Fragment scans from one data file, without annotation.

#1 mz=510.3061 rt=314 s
{"data": {"492.2837": 6, "493.2972": 2, "494.3077": 1, "510.3068": 100}}
